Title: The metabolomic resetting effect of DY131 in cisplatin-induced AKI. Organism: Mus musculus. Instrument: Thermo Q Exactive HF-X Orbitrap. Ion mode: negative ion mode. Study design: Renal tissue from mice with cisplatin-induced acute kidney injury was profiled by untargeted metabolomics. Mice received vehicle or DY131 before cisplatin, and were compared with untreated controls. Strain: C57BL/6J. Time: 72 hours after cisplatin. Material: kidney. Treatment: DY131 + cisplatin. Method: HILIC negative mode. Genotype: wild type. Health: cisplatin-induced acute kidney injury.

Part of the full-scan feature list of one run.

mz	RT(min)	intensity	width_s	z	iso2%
308.187	9.55	1.1e4	12	-	-
234.913	9.58	1.5e5	66	-	-
232.979	9.58	3.8e4	11	-	-
203.022	9.58	1.8e4	26	-	-
328.184	9.58	1.3e4	12	-	-
298.156	9.60	2.2e4	61	-	-
177.039	9.62	2.9e4	41	-	-
278.176	9.62	1.1e4	6	-	-
247.989	9.63	2.6e4	24	-	-
99.007	9.65	4.9e4	22	-	-
171.909	9.65	1.2e4	5	-	-
115.039	9.66	1.4e5	170	-	-
236.105	9.66	1.6e4	19	-	-
314.858	9.68	1.4e4	8	-	-
299.006	9.71	1.3e4	18	-	-
135.944	9.74	1.5e5	10	-	-
212.092	9.76	1.2e4	11	-	-
140.034	9.78	2.3e4	11	-	-
76.969	9.78	1.5e4	14	-	-
100.003	9.79	4.7e4	80	-	-
138.969	9.79	2.5e4	12	-	-
209.045	9.79	2.0e4	39	-	-
153.029	9.79	2.0e4	20	-	-
86.024	9.79	1.7e4	13	-	-
169.086	9.79	1.7e4	27	-	-
135.970	9.81	1.8e5	8	-	-
82.953	9.81	1.3e5	90	-	-
236.952	9.81	5.6e4	53	-	-
340.930	9.81	4.8e4	21	-	-
372.971	9.81	2.7e4	49	-	-
274.989	9.81	2.5e4	68	-	-
172.097	9.81	2.3e4	38	-	-
305.000	9.81	1.8e4	48	-	-
127.896	9.81	1.3e4	5	-	-
186.113	9.81	1.3e4	22	-	-
183.102	9.81	1.2e4	20	-	-
84.950	9.82	5.5e4	17	-	-
146.024	9.84	3.5e4	12	-	-
126.902	9.84	2.3e4	24	-	-
306.171	9.84	1.7e4	63	-	-
263.953	9.86	1.1e4	5	-	-
168.980	9.87	1.7e4	25	-	-
170.081	9.87	1.4e4	19	-	-
131.034	9.89	9.8e4	77	-	-
227.004	9.89	4.6e4	58	-	-
176.034	9.89	3.9e4	85	-	-
104.042	9.89	1.4e4	10	-	-
160.039	9.89	1.1e4	11	-	-
262.953	9.91	1.2e5	52	-	-
143.070	9.91	6.5e4	197	-	-
192.910	9.91	5.8e4	61	-	-
312.171	9.91	4.1e4	64	-	-
207.011	9.91	2.5e4	39	-	-
283.129	9.91	1.8e4	10	-	-
240.870	9.91	1.6e4	7	-	-
249.153	9.91	1.5e4	45	-	-
195.905	9.92	1.4e5	63	-	-
272.883	9.92	1.1e5	36	-	-
99.007	9.92	4.8e4	22	-	-
117.927	9.92	3.7e4	77	-	-
80.916	9.92	3.6e4	65	-	-
128.900	9.92	3.0e4	34	-	-
273.883	9.92	2.9e4	14	-	-
348.912	9.92	2.0e4	41	-	-
290.946	9.92	1.4e4	13	-	-
166.983	9.94	1.6e5	76	-	-
350.860	9.94	1.7e4	11	-	-
114.935	9.95	2.0e5	56	-	-
127.896	9.95	1.4e4	13	-	-
330.901	9.97	3.7e4	12	-	-
132.029	9.97	3.5e4	70	-	-
138.979	9.97	2.0e4	12	-	-
124.039	9.99	1.2e5	144	-	-
137.939	9.99	1.2e5	25	-	-
292.891	9.99	2.6e4	27	-	-
108.044	9.99	2.2e4	65	-	-
167.982	9.99	2.0e4	68	-	-
335.902	9.99	2.0e4	28	-	-
235.181	9.99	1.7e4	9	-	-
294.880	9.99	1.7e4	5	-	-
153.029	9.99	1.6e4	27	-	-
198.982	10.02	5.3e4	84	-	-
211.108	10.02	1.5e4	14	-	-
212.092	10.02	9.8e3	7	-	-
256.960	10.03	5.3e4	21	-	-
348.934	10.03	1.8e4	14	-	-
106.040	10.03	1.1e4	13	-	-
135.044	10.05	4.6e4	135	-	-
300.967	10.05	3.5e4	28	-	-
159.065	10.05	2.7e4	43	-	-
225.168	10.05	1.9e4	24	-	-
328.184	10.05	1.7e4	46	-	-
180.040	10.05	1.3e4	17	-	-
334.938	10.05	1.3e4	21	-	-
232.924	10.07	9.6e4	30	-	-
336.898	10.07	6.2e4	33	1	24
173.956	10.07	5.9e4	49	-	-
209.934	10.07	3.5e4	24	-	-
326.187	10.07	2.4e4	67	-	-
360.935	10.07	1.9e4	16	-	-
172.097	10.07	1.7e4	16	-	-
310.174	10.07	1.5e4	32	-	-
241.217	10.07	8.8e3	10	-	-
196.994	10.08	1.5e5	44	-	-
210.931	10.08	1.3e5	30	-	-
237.091	10.08	3.6e4	46	-	-
140.034	10.08	2.1e4	5	-	-
304.928	10.08	1.5e4	9	-	-
250.981	10.10	3.6e4	25	-	-
244.961	10.10	2.4e4	33	-	-
310.902	10.12	2.6e4	29	-	-
233.924	10.12	1.5e4	21	-	-
268.997	10.12	1.2e4	10	-	-
358.909	10.12	8.5e3	7	-	-
347.039	10.13	1.1e4	18	-	-
221.030	10.15	4.0e4	19	-	-
286.911	10.16	3.4e4	23	-	-
170.081	10.20	1.0e4	6	-	-
235.953	10.21	1.1e5	50	-	-
211.931	10.21	1.3e4	24	-	-
278.000	10.23	2.4e4	29	-	-
254.960	10.23	1.7e4	7	-	-
95.951	10.25	7.0e4	29	-	-
183.004	10.26	1.2e4	11	-	-
169.086	10.26	1.1e4	9	-	-
212.092	10.28	1.5e4	16	-	-
313.931	10.30	2.3e4	33	-	-
195.050	10.30	8.7e3	11	-	-
112.954	10.31	5.6e4	7	-	-
181.008	10.31	1.2e4	18	-	-
295.227	10.33	9.4e3	13	-	-
242.103	10.33	8.6e3	28	-	-
418.901	10.36	1.3e4	34	-	-
192.066	10.36	1.0e4	29	-	-
211.931	10.36	8.4e3	15	-	-
280.236	10.38	1.6e4	29	-	-
237.950	10.40	7.5e3	18	-	-
200.022	10.41	1.2e4	44	-	-
104.034	10.41	9.6e3	30	-	-
254.961	10.43	1.6e4	14	-	-
102.018	10.45	2.1e4	26	-	-
143.990	10.45	2.1e4	7	-	-
299.972	10.46	8.9e3	10	-	-
182.988	10.48	8.8e3	7	-	-
85.003	10.50	5.6e4	6	-	-
123.055	10.50	2.9e4	73	-	-
425.123	10.50	9.0e3	22	-	-
268.130	10.53	1.0e4	16	-	-
343.898	10.53	8.3e3	7	-	-
183.102	10.55	1.4e4	9	-	-
339.927	10.55	7.7e3	6	-	-
139.050	10.56	1.6e4	10	-	-
276.931	10.56	1.5e4	46	-	-
221.066	10.58	3.3e4	32	-	-
140.034	10.60	2.0e4	39	-	-
282.251	10.60	1.5e4	36	-	-
207.050	10.60	1.0e4	7	-	-
85.028	10.61	5.8e4	49	-	-
192.066	10.61	1.2e4	21	-	-
306.171	10.61	1.0e4	14	-	-
273.882	10.61	8.7e3	6	-	-
398.123	10.63	7.7e3	16	-	-
137.035	10.65	2.7e4	24	-	-
181.008	10.66	1.1e4	15	-	-
343.898	10.66	9.1e3	19	-	-
180.066	10.68	1.4e4	45	-	-
183.004	10.68	1.1e4	11	-	-
328.184	10.70	8.1e3	13	-	-
132.867	10.76	1.3e4	31	-	-
218.985	10.76	9.5e3	14	-	-
169.086	10.78	1.2e4	13	-	-
161.912	10.78	8.4e3	8	-	-
269.212	10.81	1.0e4	19	-	-
183.004	10.83	1.7e4	8	-	-
99.019	10.85	4.6e4	52	-	-
87.044	10.86	5.0e4	7	-	-
241.217	10.86	1.7e4	47	-	-
134.893	10.86	1.6e4	27	-	-
269.915	10.86	1.1e4	16	-	-
203.988	10.86	9.7e3	40	-	-
209.948	10.88	1.1e4	8	-	-
182.081	10.91	7.1e3	8	-	-
276.931	10.93	1.8e4	5	-	-
200.911	10.93	1.2e4	12	-	-
135.019	10.95	5.7e4	29	-	-
300.967	10.96	1.1e4	5	-	-
357.937	10.99	2.6e4	27	-	-
162.939	11.01	3.7e4	19	-	-
330.919	11.01	1.3e4	9	-	-
233.154	11.03	2.6e4	80	-	-
208.984	11.04	3.5e4	14	-	-
282.252	11.04	1.6e4	18	-	-
248.973	11.06	6.4e4	44	-	-
184.937	11.06	4.0e4	27	-	-
101.980	11.06	3.6e4	20	-	-
258.920	11.06	2.5e4	18	-	-
186.932	11.06	1.7e4	22	-	-
172.097	11.06	1.6e4	14	-	-
223.027	11.06	1.6e4	5	-	-
284.267	11.07	2.1e4	52	-	-
227.201	11.11	2.9e4	24	-	-
191.988	11.11	1.5e4	7	-	-
235.181	11.12	2.4e4	47	-	-
254.960	11.14	5.6e4	46	-	-
84.008	11.14	2.0e4	11	-	-
253.217	11.14	1.9e4	32	-	-
99.005	11.15	9.6e4	41	-	-
163.017	11.15	4.6e4	7	-	-
86.024	11.15	3.6e4	12	-	-
180.041	11.15	3.5e4	24	-	-
166.983	11.17	1.2e5	30	-	-
129.055	11.17	1.0e5	38	-	-
142.050	11.17	5.7e4	200	-	-
139.050	11.17	2.8e4	25	-	-
244.960	11.17	2.0e4	17	-	-
267.073	11.18	7.8e4	47	-	-
308.186	11.18	3.2e4	8	-	-
237.091	11.20	3.9e4	34	-	-
211.108	11.20	2.5e4	43	-	-
300.968	11.20	2.5e4	9	-	-
310.174	11.22	3.5e4	19	-	-
219.175	11.22	3.0e4	54	-	-
156.997	11.25	1.3e5	16	-	-
182.988	11.26	3.0e4	23	-	-
201.019	11.26	2.9e4	22	-	-
194.081	11.26	2.0e4	13	-	-
280.997	11.26	1.8e4	8	-	-
164.034	11.28	2.5e4	10	-	-
160.039	11.28	2.4e4	59	-	-
116.034	11.31	6.8e4	9	-	-
197.993	11.31	6.1e4	50	-	-
169.061	11.31	2.7e4	11	-	-
180.037	11.31	2.6e4	10	-	-
141.937	11.33	4.2e4	9	-	-
239.077	11.36	3.3e4	26	-	-
168.066	11.36	3.3e4	7	-	-
391.286	11.36	1.3e4	7	-	-
86.024	11.37	4.0e4	6	-	-
243.062	11.37	2.3e4	25	-	-
166.993	11.39	1.0e5	9	-	-
159.008	11.39	4.9e4	49	-	-
159.065	11.41	4.3e4	17	-	-
210.009	11.41	2.0e4	9	-	-
310.141	11.42	2.9e4	9	-	-
257.960	11.42	2.8e4	8	-	-
244.960	11.42	1.8e4	10	-	-
118.040	11.44	4.3e4	30	-	-
168.102	11.44	3.3e4	7	-	-
338.964	11.44	2.7e4	26	-	-
280.997	11.44	2.6e4	22	-	-
227.004	11.47	3.1e4	19	-	-
170.081	11.47	2.3e4	18	-	-
116.070	11.49	6.9e4	13	-	-
258.957	11.50	2.6e4	25	-	-
233.154	11.50	2.6e4	9	-	-
308.186	11.53	2.9e4	27	-	-
310.174	11.55	3.9e4	8	-	-
244.960	11.58	1.9e4	5	-	-
116.034	11.60	6.7e4	7	-	-
250.144	11.64	3.3e4	67	-	-
194.081	11.64	1.5e4	8	-	-
77.968	11.72	3.1e4	55	-	-
182.987	11.72	2.3e4	10	-	-
192.066	11.72	1.7e4	12	-	-
138.940	11.74	4.8e4	52	-	-
158.910	11.77	3.0e4	7	-	-
170.081	11.79	2.2e4	21	-	-
116.034	11.82	6.4e4	11	-	-
133.049	11.82	1.9e4	5	-	-
374.894	11.85	2.3e4	6	-	-
128.900	11.88	2.6e4	11	-	-
267.090	11.91	3.3e4	5	-	-
